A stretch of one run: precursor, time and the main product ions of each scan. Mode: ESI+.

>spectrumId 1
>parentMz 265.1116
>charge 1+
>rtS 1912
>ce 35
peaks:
122.1251=40; 144.0768=17; 149.0518=100; 150.1142=3; 207.2356=3; 234.1612=8; 247.2296=8; 248.1346=3

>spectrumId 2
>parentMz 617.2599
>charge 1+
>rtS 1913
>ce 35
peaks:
331.1699=4; 468.1758=3; 480.2032=100; 481.2002=24; 599.3184=2

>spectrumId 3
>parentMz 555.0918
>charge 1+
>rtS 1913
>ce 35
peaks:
271.1722=4; 393.1746=29; 394.1400=6; 403.1584=10; 419.0800=100; 420.1476=22; 437.1768=3; 513.0731=10;
514.0970=3; 537.1835=2

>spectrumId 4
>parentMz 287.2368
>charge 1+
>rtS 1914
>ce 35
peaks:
111.0595=11; 161.2105=3; 175.1631=3; 187.2191=4; 199.1428=3; 213.2099=4; 227.2123=8; 229.1753=87;
241.1924=11; 269.2726=100

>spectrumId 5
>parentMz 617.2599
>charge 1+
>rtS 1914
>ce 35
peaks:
331.2086=2; 332.1622=2; 469.2156=3; 480.2336=41; 481.2222=100; 599.4269=3; 600.3055=3

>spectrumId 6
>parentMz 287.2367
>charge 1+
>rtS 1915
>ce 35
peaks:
111.1052=15; 175.2023=2; 187.1562=4; 199.1977=2; 213.1654=3; 227.1974=7; 229.2008=84; 230.1985=9;
241.1719=8; 269.2438=100

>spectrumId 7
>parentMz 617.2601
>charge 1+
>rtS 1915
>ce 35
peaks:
331.2287=4; 468.1823=3; 480.1636=100; 599.3241=2

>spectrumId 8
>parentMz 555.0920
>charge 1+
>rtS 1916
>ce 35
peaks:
271.0775=3; 393.1566=26; 394.1551=5; 403.1163=8; 404.1755=2; 419.0927=100; 420.1459=20; 435.1545=2;
513.1235=10; 514.1891=2

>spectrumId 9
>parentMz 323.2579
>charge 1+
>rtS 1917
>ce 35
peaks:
114.1220=7; 225.1916=8; 245.1948=7; 262.9183=9; 265.3270=11; 277.1633=14; 287.2096=17; 295.1404=9;
305.1424=100; 306.0963=7

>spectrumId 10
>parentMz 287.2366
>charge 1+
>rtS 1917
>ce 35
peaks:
111.0541=15; 175.1210=3; 187.1856=4; 227.1537=8; 229.2227=90; 230.2486=10; 241.1970=9; 259.1924=4;
269.2581=100; 270.3095=13

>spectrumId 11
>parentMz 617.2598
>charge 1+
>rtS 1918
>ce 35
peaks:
331.1176=3; 468.1750=3; 480.2083=100; 599.2982=2

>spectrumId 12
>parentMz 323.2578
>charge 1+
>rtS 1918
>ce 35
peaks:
197.1537=8; 263.2537=7; 265.0468=7; 277.2421=11; 280.7034=9; 287.1148=10; 291.1126=7; 295.1219=7;
305.1182=100; 305.7712=10

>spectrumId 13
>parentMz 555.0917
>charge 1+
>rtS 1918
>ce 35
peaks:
271.1246=3; 393.1183=26; 394.2559=7; 403.1345=8; 419.0726=100; 420.1764=23; 435.2259=2; 513.2160=10;
514.1946=2; 537.3185=2

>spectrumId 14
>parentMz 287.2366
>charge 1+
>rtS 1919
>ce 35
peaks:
111.1166=8; 112.1158=4; 188.2440=2; 214.2600=3; 228.2790=7; 229.2490=15; 230.2042=77; 242.2173=9;
260.2705=3; 270.2255=100

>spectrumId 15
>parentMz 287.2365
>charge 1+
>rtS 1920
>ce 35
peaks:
111.0354=13; 175.0506=3; 187.1965=3; 227.1909=7; 229.1874=83; 230.2115=10; 241.1530=8; 259.2935=3;
269.2313=100; 270.3102=11

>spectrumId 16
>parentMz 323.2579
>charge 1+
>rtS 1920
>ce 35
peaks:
197.1578=8; 259.0240=7; 263.0217=13; 267.3225=7; 277.2578=10; 282.0306=6; 287.3038=24; 300.0225=6;
305.2134=100; 314.6924=7

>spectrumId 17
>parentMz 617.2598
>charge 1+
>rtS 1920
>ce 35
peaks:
331.2415=4; 468.1505=3; 480.1846=100; 589.2603=3; 599.3487=3

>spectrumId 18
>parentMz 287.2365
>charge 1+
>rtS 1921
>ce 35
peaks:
111.1308=8; 112.0726=3; 188.2044=2; 214.1390=3; 228.1229=5; 229.2209=12; 230.2251=75; 260.2936=3;
270.2681=100; 271.0561=3

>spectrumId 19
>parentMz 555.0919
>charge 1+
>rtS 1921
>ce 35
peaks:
271.1065=5; 393.1278=28; 394.2358=7; 403.1127=8; 419.0579=100; 420.1138=24; 437.2115=3; 513.2226=8;
514.0616=3; 537.1862=3

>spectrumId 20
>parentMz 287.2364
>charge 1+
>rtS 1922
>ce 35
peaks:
111.1171=15; 189.0804=2; 213.2206=3; 227.2249=7; 229.1826=87; 230.2282=12; 241.1301=9; 259.2824=3;
269.1866=100; 270.2605=14

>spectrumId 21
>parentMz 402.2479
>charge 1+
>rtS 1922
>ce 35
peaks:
366.0034=3; 384.2160=100

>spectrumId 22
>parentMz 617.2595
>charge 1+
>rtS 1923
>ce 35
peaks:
331.2195=3; 468.2742=2; 480.1812=100; 589.2131=3; 599.2064=3

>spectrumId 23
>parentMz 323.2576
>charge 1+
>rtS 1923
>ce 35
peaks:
197.0788=7; 263.1903=9; 265.2366=7; 277.1160=8; 281.0645=6; 287.3029=19; 295.2541=8; 305.1249=100;
306.1717=12; 314.2778=12

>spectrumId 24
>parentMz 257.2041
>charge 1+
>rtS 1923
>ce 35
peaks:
88.0746=13; 105.0320=9; 129.9239=100; 175.1741=83; 197.1484=4; 199.1768=4; 211.2634=6; 212.0073=20;
229.2121=5; 239.1429=40

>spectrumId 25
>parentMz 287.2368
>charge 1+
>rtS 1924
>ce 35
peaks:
111.0679=13; 161.1099=2; 187.1667=4; 213.2000=4; 227.2061=7; 229.2117=81; 230.2905=8; 241.1284=11;
269.2345=100; 270.2690=12

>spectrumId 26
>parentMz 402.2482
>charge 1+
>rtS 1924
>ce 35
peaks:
366.2249=2; 384.1612=100

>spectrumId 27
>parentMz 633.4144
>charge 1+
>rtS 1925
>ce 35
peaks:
209.2669=3; 221.1302=14; 287.3305=11; 299.1999=3; 317.2613=15; 329.3340=3; 391.3065=5; 408.2667=33;
409.2871=100; 615.3831=10

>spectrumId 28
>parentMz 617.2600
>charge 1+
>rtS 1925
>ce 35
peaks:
331.1757=3; 468.2245=2; 480.1721=100; 589.2949=2; 599.3937=4

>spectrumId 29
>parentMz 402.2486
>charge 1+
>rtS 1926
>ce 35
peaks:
366.1821=3; 384.2173=100; 385.2521=20

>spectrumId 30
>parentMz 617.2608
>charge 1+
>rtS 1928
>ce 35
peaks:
331.1370=4; 468.1439=3; 480.1710=100; 589.2274=2; 599.4033=5

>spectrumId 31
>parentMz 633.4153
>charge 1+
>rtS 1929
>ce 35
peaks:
221.1947=19; 287.1756=9; 317.2424=19; 408.1713=38; 409.2689=100; 410.3036=26; 613.5601=6; 614.4361=8;
615.2935=18; 616.2527=7

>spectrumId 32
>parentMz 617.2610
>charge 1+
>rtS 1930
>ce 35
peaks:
331.2607=3; 468.1279=2; 480.1934=100; 589.2776=5; 599.1802=10

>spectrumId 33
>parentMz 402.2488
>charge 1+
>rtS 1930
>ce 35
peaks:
366.0226=3; 384.1932=100

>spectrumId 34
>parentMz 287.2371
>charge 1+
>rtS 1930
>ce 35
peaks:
111.1194=9; 132.1433=6; 187.2356=4; 200.1689=6; 213.1281=5; 227.1758=6; 229.2451=77; 241.1779=12;
259.2912=4; 269.2581=100

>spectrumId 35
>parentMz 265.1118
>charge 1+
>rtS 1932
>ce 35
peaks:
122.1307=39; 144.1246=19; 149.0633=100; 150.1982=3; 207.1224=3; 234.1745=7; 247.1490=13; 248.1529=3

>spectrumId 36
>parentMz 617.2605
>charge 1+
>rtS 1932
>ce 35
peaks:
331.0989=3; 468.2830=2; 480.1494=100; 589.1669=12; 599.2791=9

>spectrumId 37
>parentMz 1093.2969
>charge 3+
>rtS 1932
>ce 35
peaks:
1026.3181=69; 1082.3878=100; 1117.6106=51; 1167.3350=75; 1223.6414=79; 1224.3159=97; 1280.5398=73; 1388.0640=45;
1488.7252=52; 1489.4003=76

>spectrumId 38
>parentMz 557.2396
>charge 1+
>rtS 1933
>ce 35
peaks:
420.1369=7; 434.1901=2; 435.3494=4; 437.0184=3; 485.2983=7; 539.1951=100; 540.2943=7

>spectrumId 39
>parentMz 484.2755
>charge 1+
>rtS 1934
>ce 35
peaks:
230.9456=18; 249.0298=100; 282.0426=32; 284.1558=12; 304.7608=11; 392.7066=5; 447.3968=4; 465.2273=13;
466.1966=23; 467.2013=5

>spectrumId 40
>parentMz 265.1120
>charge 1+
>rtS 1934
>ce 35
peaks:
122.1026=38; 144.0198=17; 149.0493=100; 150.1814=3; 206.9891=3; 234.2073=7; 247.1609=12; 248.1360=4

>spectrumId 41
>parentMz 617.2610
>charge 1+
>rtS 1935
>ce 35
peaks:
331.2333=4; 468.1416=3; 480.1255=100; 585.2327=6; 589.1611=32; 599.3250=14

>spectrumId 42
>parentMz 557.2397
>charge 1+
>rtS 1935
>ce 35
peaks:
420.2083=5; 434.1684=2; 435.2639=3; 437.0652=3; 485.4509=5; 539.2595=100; 540.3657=6

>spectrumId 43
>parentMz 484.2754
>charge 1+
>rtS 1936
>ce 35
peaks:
231.1313=13; 248.9039=100; 282.0858=31; 284.0012=15; 304.1732=3; 304.9199=10; 392.4422=7; 440.3918=3;
465.1485=6; 466.2646=11

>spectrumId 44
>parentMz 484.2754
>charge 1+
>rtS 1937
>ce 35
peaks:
230.9119=12; 231.9589=10; 248.8363=100; 249.9081=52; 281.9548=30; 283.0938=25; 284.1569=7; 440.3508=7;
441.2492=11; 467.0845=32

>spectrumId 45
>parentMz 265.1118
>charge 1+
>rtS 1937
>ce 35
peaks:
122.0328=40; 144.0822=17; 149.0642=100; 150.0761=3; 207.0881=2; 224.2003=2; 234.2120=6; 247.1528=13;
248.2355=3

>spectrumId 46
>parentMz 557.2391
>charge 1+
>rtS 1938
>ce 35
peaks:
420.1733=4; 434.2634=3; 435.2509=4; 437.1404=3; 485.2302=6; 539.2385=100; 540.3499=7

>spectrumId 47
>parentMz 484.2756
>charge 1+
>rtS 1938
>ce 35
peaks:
231.0806=19; 248.9952=100; 266.3071=4; 266.9149=4; 281.9987=38; 284.1357=11; 304.8323=14; 392.2137=6;
465.3539=9; 466.3042=11

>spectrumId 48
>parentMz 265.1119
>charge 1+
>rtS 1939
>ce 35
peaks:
122.0485=42; 144.0627=17; 149.0684=100; 150.1140=3; 206.8974=3; 234.1958=7; 247.0859=11; 248.1018=4

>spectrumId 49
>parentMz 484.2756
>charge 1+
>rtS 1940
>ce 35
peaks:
248.9911=100; 249.9871=64; 282.1689=23; 283.1444=23; 284.0358=12; 304.7685=13; 441.5288=12; 449.2229=14;
466.8023=23; 467.4038=33

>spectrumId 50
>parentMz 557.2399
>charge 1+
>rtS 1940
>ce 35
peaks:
405.1249=4; 420.2765=4; 431.1469=5; 435.2011=4; 437.0128=3; 485.3517=6; 497.2841=3; 539.2589=100;
540.1804=9

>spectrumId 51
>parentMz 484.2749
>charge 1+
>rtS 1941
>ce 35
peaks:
230.8660=15; 248.8983=100; 281.9874=31; 284.1482=13; 304.2466=5; 304.9332=10; 392.4181=7; 465.2535=11;
466.1836=23; 467.1465=8

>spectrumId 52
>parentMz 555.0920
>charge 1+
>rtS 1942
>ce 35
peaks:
270.2576=3; 271.1595=11; 403.1826=100; 404.1728=20; 419.1537=7; 429.1407=93; 430.1754=21; 481.2437=3;
537.1743=24; 538.1310=6

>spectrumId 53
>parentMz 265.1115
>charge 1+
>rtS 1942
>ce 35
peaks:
122.0479=36; 144.1039=17; 149.0914=100; 150.1020=2; 207.2155=3; 220.1953=2; 234.1547=6; 247.1262=12;
248.1478=4

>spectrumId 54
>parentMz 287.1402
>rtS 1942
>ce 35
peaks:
86.0908=9; 111.1185=3; 182.1210=6; 200.1964=6; 229.2376=25; 231.0968=100; 241.1256=12; 259.2691=3;
269.2247=69; 270.1750=5

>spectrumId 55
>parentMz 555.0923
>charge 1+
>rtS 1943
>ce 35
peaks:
271.1129=11; 403.1176=100; 404.1028=25; 419.0738=6; 429.1329=92; 430.1191=23; 431.1703=3; 481.1227=5;
537.2183=22; 538.2073=6

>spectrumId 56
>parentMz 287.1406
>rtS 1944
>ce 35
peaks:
130.0778=4; 182.1959=3; 200.0945=7; 213.2350=3; 227.2722=4; 229.1832=24; 231.0260=100; 241.1894=7;
259.1807=3; 269.2650=51

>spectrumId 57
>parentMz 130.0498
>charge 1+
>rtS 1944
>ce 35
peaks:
83.9592=100; 102.0431=2

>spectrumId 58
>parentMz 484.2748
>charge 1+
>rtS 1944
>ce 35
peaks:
230.9035=15; 248.3089=17; 249.0392=89; 266.2423=10; 282.0177=37; 304.7905=17; 319.2280=14; 448.2000=11;
465.7248=22; 466.3386=100

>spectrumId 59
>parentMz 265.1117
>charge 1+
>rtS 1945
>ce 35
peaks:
122.0297=36; 144.0517=21; 149.0871=100; 150.1706=2; 207.0510=3; 234.1152=7; 247.1048=12; 248.2057=3

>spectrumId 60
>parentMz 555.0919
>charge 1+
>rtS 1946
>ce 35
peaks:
271.1346=11; 403.1517=98; 404.1561=25; 405.1931=5; 419.0702=8; 429.1367=100; 430.1278=22; 481.1392=4;
537.1331=22; 538.1763=7

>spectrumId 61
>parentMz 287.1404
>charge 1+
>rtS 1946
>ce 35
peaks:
130.1274=2; 182.1964=3; 200.1976=7; 213.2621=3; 229.2839=16; 231.0419=100; 241.1794=7; 269.2010=42;
270.1563=3

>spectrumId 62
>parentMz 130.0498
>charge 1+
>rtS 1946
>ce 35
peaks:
74.0677=2; 83.9860=100; 102.0899=3

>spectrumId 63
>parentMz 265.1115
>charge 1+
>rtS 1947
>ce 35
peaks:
122.0471=36; 144.0376=16; 149.1122=100; 150.1363=2; 207.0746=3; 234.1441=5; 247.1510=12; 248.1992=2

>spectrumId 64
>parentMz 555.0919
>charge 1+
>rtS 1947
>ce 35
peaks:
271.1664=11; 403.1886=44; 404.1356=100; 405.2420=21; 429.1082=39; 430.1035=99; 431.1771=19; 437.1122=95;
538.1899=33; 539.1885=10

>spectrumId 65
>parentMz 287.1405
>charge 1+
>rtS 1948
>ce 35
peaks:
229.2280=6; 231.0363=100; 241.1974=3; 268.1568=3; 269.1909=16; 270.1709=3

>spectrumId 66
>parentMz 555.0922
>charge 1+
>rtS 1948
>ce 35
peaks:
270.2543=3; 271.1481=10; 403.1165=100; 404.1158=24; 419.0719=8; 429.1684=98; 430.1850=22; 481.1895=4;
537.1537=21; 538.1653=7

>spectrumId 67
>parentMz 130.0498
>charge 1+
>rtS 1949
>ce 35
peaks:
83.9688=100; 102.0854=3

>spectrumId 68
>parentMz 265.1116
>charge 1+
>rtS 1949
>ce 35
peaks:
122.0862=37; 144.0975=17; 149.0952=100; 150.1294=3; 207.2048=4; 232.9996=2; 234.0823=6; 247.1376=11;
248.0718=4

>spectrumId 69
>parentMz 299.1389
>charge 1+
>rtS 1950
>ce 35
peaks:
110.1513=7; 138.1044=16; 150.1660=100; 162.0672=67; 229.1844=4; 253.1595=4; 257.1826=32; 271.2205=12;
281.1495=15; 283.1311=29

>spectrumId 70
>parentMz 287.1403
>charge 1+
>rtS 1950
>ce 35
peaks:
200.2383=2; 229.2339=8; 231.0600=100; 241.0066=5; 269.2298=19; 270.1627=5

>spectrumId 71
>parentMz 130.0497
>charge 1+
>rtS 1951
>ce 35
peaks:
84.0188=100; 102.0528=2

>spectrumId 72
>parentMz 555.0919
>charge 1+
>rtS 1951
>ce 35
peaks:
271.1073=11; 403.2076=100; 404.1613=19; 419.1018=9; 429.1308=92; 430.1394=25; 481.1909=4; 537.1604=28;
538.2841=6; 555.0922=12

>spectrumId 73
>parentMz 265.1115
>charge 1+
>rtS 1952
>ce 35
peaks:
122.1236=34; 144.0459=16; 149.0908=100; 150.1992=2; 207.0730=4; 233.1447=3; 234.1570=7; 247.1436=9;
248.1221=4

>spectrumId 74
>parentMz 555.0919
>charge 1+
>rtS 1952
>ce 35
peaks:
379.1339=16; 405.1517=44; 406.2894=7; 420.1967=18; 431.1434=32; 432.2355=6; 437.1104=100; 438.0706=15;
538.6176=5; 539.3213=12

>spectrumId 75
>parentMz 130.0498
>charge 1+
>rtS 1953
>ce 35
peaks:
74.0229=2; 83.9684=100; 85.0181=17; 99.0292=3; 102.0418=4; 110.0666=5; 111.0951=7; 112.1066=3;
113.0493=2

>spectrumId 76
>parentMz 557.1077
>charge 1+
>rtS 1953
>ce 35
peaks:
379.0958=27; 405.1374=83; 406.1659=8; 420.1798=24; 431.1683=51; 432.1488=9; 437.1323=100; 438.1888=14;
513.3635=10; 539.2534=12

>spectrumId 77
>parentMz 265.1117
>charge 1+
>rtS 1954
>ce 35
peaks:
122.1266=37; 144.0586=18; 149.0602=100; 150.1152=3; 207.1727=2; 233.1314=4; 234.1936=7; 247.1762=10;
248.1397=2

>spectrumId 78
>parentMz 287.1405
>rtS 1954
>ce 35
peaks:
86.0248=11; 132.1666=10; 182.1998=10; 200.0971=17; 227.2436=10; 229.2764=30; 231.1057=100; 241.1378=18;
259.0845=11; 269.1956=93

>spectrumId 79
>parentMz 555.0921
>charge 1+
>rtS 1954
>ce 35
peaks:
271.0952=10; 403.1027=100; 404.1068=21; 419.1503=12; 429.1126=90; 430.1077=23; 481.2363=4; 509.1150=4;
537.0516=28; 538.2457=7

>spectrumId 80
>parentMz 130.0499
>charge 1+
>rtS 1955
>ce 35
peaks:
83.9638=100; 84.9931=17; 99.0121=2; 102.0842=3; 109.9857=4; 110.9662=7; 119.0106=3

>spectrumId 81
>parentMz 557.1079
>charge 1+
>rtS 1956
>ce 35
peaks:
379.1646=38; 405.1208=100; 406.2975=12; 420.1869=24; 431.1550=69; 432.1806=11; 437.0679=71; 438.2151=12;
513.3488=7; 539.2241=15

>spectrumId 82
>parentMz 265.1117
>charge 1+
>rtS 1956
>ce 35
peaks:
122.0782=41; 144.1121=19; 149.1265=100; 206.8887=3; 233.1677=3; 234.1877=6; 247.0775=10; 248.1832=3

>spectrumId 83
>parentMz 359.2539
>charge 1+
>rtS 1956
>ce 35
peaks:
135.0794=29; 155.0883=26; 170.1546=81; 171.1482=33; 172.1073=84; 188.0631=31; 300.2167=22; 325.2874=43;
341.1389=97; 341.9720=100

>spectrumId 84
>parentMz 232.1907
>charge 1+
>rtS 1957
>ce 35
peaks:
81.1015=27; 95.0912=37; 97.0805=25; 111.0137=26; 121.0894=33; 167.0699=100; 174.1622=30; 184.1810=40;
186.1321=48; 214.1533=26

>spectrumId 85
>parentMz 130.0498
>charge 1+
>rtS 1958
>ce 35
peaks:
83.9850=100; 85.0050=18; 99.0027=2; 102.0167=3; 109.8970=5; 110.9778=6; 111.9463=2; 113.0545=2;
119.0016=2

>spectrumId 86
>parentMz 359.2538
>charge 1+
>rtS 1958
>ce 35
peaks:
114.0980=32; 135.1661=41; 170.1181=84; 171.0854=31; 172.1409=79; 188.1970=32; 323.2886=21; 325.1545=45;
341.3546=100; 342.0238=70

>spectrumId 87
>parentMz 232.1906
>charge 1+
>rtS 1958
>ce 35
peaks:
97.1277=14; 107.1268=11; 111.0625=12; 114.1325=10; 121.1568=15; 149.1468=100; 167.1147=54; 174.1503=16;
186.0598=24; 214.0969=11

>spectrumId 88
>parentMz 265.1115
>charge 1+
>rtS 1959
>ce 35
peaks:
122.0351=38; 143.9743=18; 149.1165=100; 150.1717=2; 207.0954=3; 233.1543=3; 234.1155=8; 237.1520=2;
247.1534=11; 248.1746=3

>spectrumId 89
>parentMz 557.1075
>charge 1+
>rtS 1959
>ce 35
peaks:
379.1669=35; 389.1496=6; 405.1252=100; 406.2186=10; 420.2164=16; 431.1562=66; 432.1978=10; 437.0695=39;
438.0520=8; 539.1664=15

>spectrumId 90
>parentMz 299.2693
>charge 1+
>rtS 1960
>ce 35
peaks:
99.9881=100; 253.1704=2; 280.3166=3; 281.2039=10; 282.0905=17; 283.1457=10; 286.1701=5

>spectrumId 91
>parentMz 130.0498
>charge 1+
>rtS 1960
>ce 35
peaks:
84.0074=100; 102.0923=2

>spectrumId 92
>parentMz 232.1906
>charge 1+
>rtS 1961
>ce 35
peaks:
95.0353=13; 97.0567=13; 107.1261=10; 109.0725=10; 121.0961=12; 149.1146=100; 167.1008=48; 174.1680=21;
186.1303=23; 214.1624=16

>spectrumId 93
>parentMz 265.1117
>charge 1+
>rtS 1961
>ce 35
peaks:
122.0530=39; 144.0096=17; 149.0899=100; 150.1174=3; 223.0962=2; 234.1876=7; 247.1217=9; 248.2328=3

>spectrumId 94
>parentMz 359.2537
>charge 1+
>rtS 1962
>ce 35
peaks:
114.0844=36; 155.1604=22; 170.0932=39; 171.0840=22; 187.9340=32; 300.3297=36; 314.2778=25; 325.0857=30;
341.2238=100; 341.9881=67

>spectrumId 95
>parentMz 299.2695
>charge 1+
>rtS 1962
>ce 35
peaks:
100.0302=100; 280.3019=4; 281.1862=12; 282.1448=20; 283.1132=14; 286.1127=7

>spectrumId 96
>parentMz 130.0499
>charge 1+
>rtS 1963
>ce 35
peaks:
83.9817=100; 101.9468=3

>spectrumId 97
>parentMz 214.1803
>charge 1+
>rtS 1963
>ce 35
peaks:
81.1141=3; 95.1113=5; 99.1097=3; 119.1532=2; 133.0779=4; 137.1506=4; 161.1736=43; 179.1938=85;
197.1605=100

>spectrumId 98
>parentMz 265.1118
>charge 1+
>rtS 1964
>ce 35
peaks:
122.0286=35; 144.1128=16; 149.0637=100; 150.1431=3; 207.1118=3; 234.1417=8; 247.1481=7; 248.1700=2

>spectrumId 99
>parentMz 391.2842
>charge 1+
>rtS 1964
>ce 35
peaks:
149.0037=100; 166.9968=20; 229.0036=3; 245.2036=5; 279.0469=31; 299.3302=5; 346.1783=3; 355.2737=6;
373.2174=18; 382.4585=5

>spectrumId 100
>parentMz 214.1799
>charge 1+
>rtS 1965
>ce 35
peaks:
81.1131=4; 133.1024=4; 161.1166=47; 162.1735=6; 173.1373=4; 179.1241=82; 180.1593=9; 195.0493=17;
197.1725=100; 198.1089=11

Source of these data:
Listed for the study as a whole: Physcomitrium patens, blank sample
Mass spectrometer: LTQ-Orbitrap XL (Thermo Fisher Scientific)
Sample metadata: tissue: gametophore; strain: Gransden; organism: Physcomitrium patens; treatment: 34S treatment
Dataset: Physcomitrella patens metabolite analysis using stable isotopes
